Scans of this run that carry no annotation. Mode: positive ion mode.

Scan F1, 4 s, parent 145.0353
60.987,135;62.929,255;72.937,117;78.997,119;84.960,1013;90.948,118;97.008,537;102.970,107;103.956,139;104.009,459
118.967,143;121.966,1326;122.019,10000;126.955,504

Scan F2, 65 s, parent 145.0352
55.935,129;60.987,117;62.930,132;72.081,115;72.937,194;78.997,101;84.960,1181;97.008,553;102.970,122;104.009,524
116.997,111;121.966,967;122.019,10000;126.955,156;140.030,122;145.036,129

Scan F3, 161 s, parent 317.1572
215.060,1410;226.851,447;299.146,3403;317.159,10000

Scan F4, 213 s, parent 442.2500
62.973,412;164.837,525;182.847,589;276.015,462;370.419,468;442.250,10000

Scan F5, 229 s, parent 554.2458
64.891,609;73.060,511;119.919,603;153.836,762;158.131,698;194.040,681;305.711,681;400.033,752;518.224,2512;522.558,704
536.233,1267;554.246,10000

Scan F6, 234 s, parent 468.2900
74.888,150;130.168,172;200.160,185;390.263,803;408.272,10000;409.275,934

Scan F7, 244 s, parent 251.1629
70.878,555;79.055,577;81.070,893;84.960,670;94.015,614;95.086,1349;121.065,682;129.112,632;131.086,1387;159.927,790
198.186,671;233.153,684;251.162,10000

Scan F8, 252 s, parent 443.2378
52.932,197;57.025,226;85.886,286;165.884,325;178.025,252;211.064,927;213.080,314;229.075,5986;241.115,328;247.085,1276
251.096,1152;255.093,280;269.106,3884;287.116,480;294.987,282;333.173,3804;334.178,396;351.184,4531;352.186,320;369.195,10000
370.199,1444;384.130,285;387.206,1838;388.207,508;397.209,645

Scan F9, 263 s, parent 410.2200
56.965,169;211.064,345;213.081,245;227.058,164;229.075,3015;241.111,629;247.085,656;251.095,908;259.122,207;269.105,2551
287.116,270;333.174,2185;334.177,212;351.185,2406;352.187,278;369.195,10000;370.198,831;387.205,3093;388.211,164

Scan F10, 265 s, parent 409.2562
71.086,144;82.015,105;93.070,138;107.085,129;119.086,189;229.075,972;247.086,157;251.096,432;269.106,907;317.209,144
333.174,750;351.185,573;369.195,5005;369.242,183;387.207,877;391.249,190;409.257,10000

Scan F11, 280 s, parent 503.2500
51.081,203;164.054,227;211.064,444;229.075,3203;247.085,1032;265.110,1995;283.121,2563;285.099,279;333.174,1036;351.186,947
383.211,10000;384.214,1135;401.223,2588;457.248,986

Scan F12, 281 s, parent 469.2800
51.070,451;59.958,478;62.958,535;64.938,426;153.959,470;319.316,544;353.232,1051;425.921,646;469.279,10000

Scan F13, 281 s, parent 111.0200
55.055,343;56.965,274;67.055,224;68.058,262;69.070,229;69.934,179;70.942,1121;70.958,598;77.999,483;78.999,466
79.018,243;87.004,1653;88.004,10000;88.952,417;88.969,212;89.002,2288;97.010,3687;98.007,956

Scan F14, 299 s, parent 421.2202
63.071,440;169.978,436;313.124,909;319.187,1183;321.167,1002;363.746,477;421.216,10000

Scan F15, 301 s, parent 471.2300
63.928,131;96.941,179;183.915,186;184.120,165;306.022,172;333.173,10000;334.177,1171;351.185,8501;352.187,842;369.195,1033
374.203,245;379.782,180;407.211,2375

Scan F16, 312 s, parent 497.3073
57.023,227;91.888,245;140.846,257;145.086,450;207.867,271;226.741,251;261.755,254;353.229,1536;354.233,266;409.255,458
497.309,10000

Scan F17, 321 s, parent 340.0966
54.078,462;55.935,933;67.055,491;71.039,502;72.937,627;78.998,583;92.040,534;135.117,486;202.075,580;213.964,635
229.052,1276;267.068,10000;285.078,9165

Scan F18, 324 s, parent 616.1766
64.034,128;210.131,171;242.261,166;277.264,168;461.322,196;498.151,1580;499.158,284;557.164,5435;558.166,1194;616.177,10000

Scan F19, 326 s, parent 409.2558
269.135,536;283.151,65;309.167,105;409.256,10000

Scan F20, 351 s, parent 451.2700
105.019,445;123.132,396;183.006,750;195.764,462;311.257,1456;335.220,567;358.155,464;451.267,10000

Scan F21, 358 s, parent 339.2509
52.952,446;61.959,457;62.887,412;67.054,1055;69.070,864;71.959,481;79.055,534;81.070,979;93.070,732;95.086,1318
109.101,867;121.101,741;133.102,573;167.107,631;262.229,572;289.180,877;292.837,764;339.252,10000

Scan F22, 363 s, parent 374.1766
50.037,316;55.935,538;61.079,370;65.073,359;67.054,517;72.937,563;79.883,349;141.938,433;184.087,387;303.104,432
328.148,942;331.134,3003;332.148,1799;333.149,10000;333.203,6045;342.123,491;351.187,605

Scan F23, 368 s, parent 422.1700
55.935,698;67.055,294;70.958,220;71.930,156;72.937,925;81.070,189;90.948,732;95.900,192;142.869,186;144.959,272
211.922,177;215.083,179;259.063,843;269.137,293;271.063,279;276.910,208;331.136,818;346.124,225;348.139,2720;349.146,8105
350.151,704;366.159,408;367.157,10000;368.160,672;390.170,276;401.377,208

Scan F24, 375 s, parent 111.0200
57.935,140;70.942,222;70.958,283;77.999,265;78.999,522;79.997,125;87.004,905;88.004,10000;89.002,2527;97.010,3042
98.007,823

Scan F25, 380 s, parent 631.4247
67.055,363;79.054,123;81.070,390;93.070,373;95.085,407;107.085,270;121.101,127;131.086,106;135.117,137;147.117,118
149.133,117;161.133,132;243.211,225;261.221,449;317.178,6211;318.181,613;335.154,483;335.189,10000;336.193,833;353.200,1261
358.205,336

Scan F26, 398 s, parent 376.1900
54.968,256;67.055,316;175.112,332;321.188,330;333.151,1984;334.164,726;335.166,10000;336.167,499;353.177,1401;368.722,339

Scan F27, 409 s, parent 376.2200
83.050,291;88.909,304;179.957,322;241.112,438;253.112,1255;335.190,8364;336.193,572;353.200,10000

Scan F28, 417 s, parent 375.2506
52.041,435;94.986,452;95.056,396;103.068,414;180.049,480;255.813,504;319.394,468;335.189,1958;335.756,477;353.201,3643
375.250,10000

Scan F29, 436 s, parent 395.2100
58.982,217;84.960,10000;102.970,484;131.001,279;183.910,224;189.005,303;193.954,331;249.233,228;256.973,285;283.016,262
289.753,349;371.141,290;371.188,361;377.200,9468;378.204,1014;395.207,407

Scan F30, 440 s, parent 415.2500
89.060,10000;133.086,4280;177.112,816;184.074,1288

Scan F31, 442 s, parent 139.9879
56.965,342;57.935,1865;72.937,154;74.097,569;98.961,1054;116.972,10000;117.976,124;126.967,111;139.988,562

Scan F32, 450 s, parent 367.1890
116.972,3701;116.984,2031;131.000,2039;140.000,873;143.000,745;145.016,1862;153.021,614;155.037,717;157.016,1246;158.995,4099
167.037,809;170.995,1805;173.011,5669;174.990,5293;177.006,2695;181.052,1786;185.011,1417;187.026,1429;189.006,5347;191.021,978
199.027,1014;203.021,1270;285.136,2822;303.146,10000;304.150,888;321.157,5190;326.163,739;339.168,810

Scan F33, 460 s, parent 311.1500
69.070,275;109.101,266;116.984,644;131.000,2920;140.985,854;143.000,2092;145.016,806;153.021,999;156.980,251;157.016,1342
167.036,1136;170.995,2416;171.032,687;174.990,5337;181.053,1293;185.011,4697;185.047,451;189.006,10000;190.009,424;191.001,560
195.068,1176;199.027,2263;203.021,3860;209.083,736;213.042,853;217.037,772;293.179,447;309.137,1575

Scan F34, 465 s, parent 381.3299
58.065,278;69.046,264;129.048,2142;145.043,2056;229.090,333;232.069,289;363.317,436;365.298,480;381.329,10000

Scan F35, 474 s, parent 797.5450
82.907,305;91.089,285;101.989,238;149.012,289;184.073,3879;321.209,7632;322.214,397;339.221,10000;340.226,442;357.231,489
395.247,4329;396.250,386;441.251,2438;477.081,305

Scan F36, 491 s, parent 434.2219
69.070,606;78.093,435;121.104,450;177.924,521;187.977,757;196.990,718;201.991,538;211.005,714;307.136,562;309.152,987
311.166,2627;329.177,10000;330.181,727;347.189,2512;388.193,4307

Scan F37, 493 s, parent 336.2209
54.966,535;107.080,593;124.998,621;218.869,2573;295.195,2981;313.205,10000;314.207,856;331.216,1506

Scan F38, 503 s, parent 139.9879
57.935,1814;72.937,108;74.097,925;75.945,105;98.961,1038;116.972,10000;117.976,118;126.967,114;139.988,515

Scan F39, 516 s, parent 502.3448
60.886,546;63.999,449;119.977,519;257.901,612;345.161,2952;401.224,10000;402.226,800;457.287,4263

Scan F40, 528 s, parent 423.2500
116.972,3591;116.984,2357;134.875,662;140.002,623;143.001,598;145.016,1382;158.995,3679;166.998,640;167.036,980;170.995,1387
173.011,5034;174.990,6870;177.006,4060;181.052,2072;185.011,2590;187.026,2754;189.006,7373;199.026,785;203.021,1055;209.085,739
217.037,987;237.114,1003;264.250,682;341.198,5200;359.210,10000;364.342,695;377.220,3616;382.226,945

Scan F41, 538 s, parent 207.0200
115.964,10000;116.972,456;133.975,2245;138.980,156;148.087,161;156.991,335;165.114,289;165.991,776;184.002,1197

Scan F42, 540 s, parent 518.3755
52.950,343;97.923,375;137.921,386;246.804,405;249.067,897;305.130,3652;361.193,10000;362.197,609;417.257,3337;418.254,429
449.408,426;473.316,3684

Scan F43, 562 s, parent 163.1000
60.934,197;72.937,1849;76.007,209;77.918,214;90.948,562;113.964,6602;122.072,1113;131.974,1917;147.895,259;163.098,10000

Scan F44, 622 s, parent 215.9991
74.097,518;87.977,10000;173.988,4653;184.205,476

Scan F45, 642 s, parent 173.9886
89.014,2404;100.112,2901;132.081,10000;132.850,2909

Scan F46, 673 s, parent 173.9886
68.014,2610;132.080,10000

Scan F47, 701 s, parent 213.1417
129.047,1979;145.043,3472;179.098,626;195.131,2294;213.141,10000

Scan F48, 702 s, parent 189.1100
106.904,734;107.061,605;147.932,659;148.087,1628;172.087,539;189.114,10000

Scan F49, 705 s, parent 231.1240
58.066,2079;61.075,367;124.087,488;147.092,431;148.087,2612;149.070,1356;172.088,667;173.082,586;175.121,476;189.114,2379
190.097,1918;190.134,589;231.122,10000

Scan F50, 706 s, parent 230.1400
57.070,98;58.066,1697;62.060,155;107.060,228;111.951,86;124.088,141;144.080,110;146.070,127;147.092,132;148.087,1627
149.071,381;149.082,382;149.107,116;162.102,147;172.087,508;188.119,416;189.113,2031;190.097,246;190.121,135;211.126,97
212.237,124;213.114,485;230.142,10000

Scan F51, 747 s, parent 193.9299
58.066,2230;64.062,200;84.960,279;107.049,360;113.964,395;135.044,10000;141.970,574;164.986,259;170.914,3133;188.925,4966
193.930,4758

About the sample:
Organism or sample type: Mus musculus
Acquired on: Q Exactive
Preparation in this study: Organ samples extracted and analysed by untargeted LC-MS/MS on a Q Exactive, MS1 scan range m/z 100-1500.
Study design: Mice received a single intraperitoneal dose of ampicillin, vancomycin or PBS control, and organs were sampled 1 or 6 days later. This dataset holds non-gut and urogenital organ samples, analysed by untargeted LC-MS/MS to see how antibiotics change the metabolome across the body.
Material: heart
Sex: female
Data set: ABX 3D Mouse Plates 22-28
Tags: 3DMouse
